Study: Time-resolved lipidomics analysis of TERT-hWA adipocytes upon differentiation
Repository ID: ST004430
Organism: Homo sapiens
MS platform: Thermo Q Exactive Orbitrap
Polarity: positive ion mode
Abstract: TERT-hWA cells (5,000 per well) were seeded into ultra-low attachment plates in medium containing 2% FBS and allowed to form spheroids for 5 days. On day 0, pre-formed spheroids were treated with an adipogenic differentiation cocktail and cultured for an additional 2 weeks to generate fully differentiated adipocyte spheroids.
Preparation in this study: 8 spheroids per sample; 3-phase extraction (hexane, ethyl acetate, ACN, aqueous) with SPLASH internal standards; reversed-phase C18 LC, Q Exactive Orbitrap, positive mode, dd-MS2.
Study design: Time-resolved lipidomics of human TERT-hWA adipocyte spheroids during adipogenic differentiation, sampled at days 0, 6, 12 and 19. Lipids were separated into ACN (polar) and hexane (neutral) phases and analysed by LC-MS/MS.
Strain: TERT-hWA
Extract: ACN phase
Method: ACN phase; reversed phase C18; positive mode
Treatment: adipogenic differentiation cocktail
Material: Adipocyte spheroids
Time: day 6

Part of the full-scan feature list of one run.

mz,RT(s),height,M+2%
291.1945,65,4.3e4,-
346.2590,65,3.7e4,-
294.2278,67,1.2e5,-
294.2641,67,1.2e5,-
458.7086,67,4.9e4,-
340.7935,70,9.1e4,-
398.7523,70,7.7e4,-
322.2228,70,7.3e4,-
456.7115,70,7.0e4,-
286.2014,70,6.7e4,-
354.2640,70,5.8e4,-
454.7138,70,4.7e4,-
308.2222,70,3.6e4,-
382.2959,70,3.3e4,-
356.2797,73,1.3e5,-
303.2318,73,1.3e5,-
314.2326,73,7.5e4,-
342.2277,73,6.9e4,-
340.2486,73,6.4e4,-
329.2089,73,5.6e4,-
303.1945,73,5.1e4,-
406.7843,73,5.0e4,-
370.2955,73,3.5e4,-
271.2271,73,3.4e4,-
474.2625,75,1.4e5,-
451.1460,75,1.4e5,-
338.7966,75,8.7e4,-
334.2953,75,8.3e4,-
350.8223,75,5.5e4,-
396.7555,75,5.3e4,-
254.2481,75,5.0e4,-
285.2056,75,4.8e4,-
376.2697,75,4.8e4,-
408.7815,75,4.5e4,-
276.2170,75,3.9e4,-
261.1851,75,3.7e4,-
271.1695,75,3.2e4,-
364.3057,75,2.8e4,-
365.2779,78,1.3e5,-
280.8381,78,1.3e5,-
445.2462,78,1.1e5,-
285.1851,78,1.1e5,-
316.2485,78,8.4e4,-
283.1902,78,7.5e4,-
375.1994,78,7.4e4,-
270.2430,78,7.3e4,-
257.2114,78,6.4e4,-
295.2268,78,5.8e4,-
326.2691,78,4.1e4,-
317.3164,78,3.2e4,-
315.3010,78,2.6e4,-
325.1999,81,1.1e5,-
282.8350,81,1.0e5,-
306.2640,81,8.4e4,-
323.2212,81,8.3e4,-
350.2692,81,7.8e4,-
370.2591,81,7.6e4,-
328.2482,81,7.4e4,-
305.2108,81,5.9e4,-
609.3803,81,5.2e4,-
283.2265,81,4.9e4,-
277.2163,81,2.5e4,-
543.3409,84,9.8e4,-
352.2850,84,9.8e4,-
356.2434,84,8.2e4,-
348.8255,84,7.1e4,-
368.2800,84,6.8e4,-
521.8298,84,5.8e4,-
358.2955,84,4.4e4,-
328.2849,84,4.2e4,-
337.2357,86,9.2e4,-
376.3062,86,7.2e4,-
280.2484,86,6.6e4,-
253.1624,86,6.2e4,-
332.2588,86,5.0e4,-
287.2008,89,7.7e4,-
293.2096,89,7.5e4,-
316.2850,89,7.2e4,-
477.3013,89,6.6e4,-
422.7697,89,3.3e4,-
352.2483,89,3.2e4,-
360.2748,89,2.1e4,-
462.1475,89,2.0e4,-
365.1364,92,1.5e5,-
277.1801,92,1.1e5,-
278.8936,92,6.7e4,-
364.2847,92,4.9e4,-
271.1155,92,4.1e4,-
366.3009,92,3.2e4,-
404.8391,92,3.0e4,-
317.2107,92,2.4e4,-
384.2752,94,1.3e5,-
339.2170,94,1.2e5,-
330.2640,94,6.6e4,-
327.1574,94,5.2e4,-
271.1907,94,4.9e4,-
255.1786,94,2.1e4,-
294.1703,94,1.9e4,-
307.1884,97,1.4e5,-
378.3217,97,5.6e4,-
